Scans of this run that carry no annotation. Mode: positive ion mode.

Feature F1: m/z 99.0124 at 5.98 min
56.050 70
71.049 60
71.060 82
82.029 100

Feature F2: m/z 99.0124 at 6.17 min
56.050 51
57.045 62
68.882 52
71.049 78
71.060 72
72.938 49
82.029 100
87.004 65

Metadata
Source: Mus musculus
MS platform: Q Exactive
Preparation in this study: Aqueous-organic mixed extraction of frozen tissue; reverse phase C8 LC, Q Exactive Plus, positive ESI, data-dependent MS2; sulfadimethoxine and sulfachloropyridazine internal standards.
Sample: setting: 7.5 cm from anus; health: Chagas disease; time: 12 days post infection; method: reverse phase C8, positive ESI, Q Exactive Plus, ddMS2; treatment: Trypanosoma cruzi infection; material: large intestine tissue
Dataset: Mice GIMap Large-Intestine Positive
Accession: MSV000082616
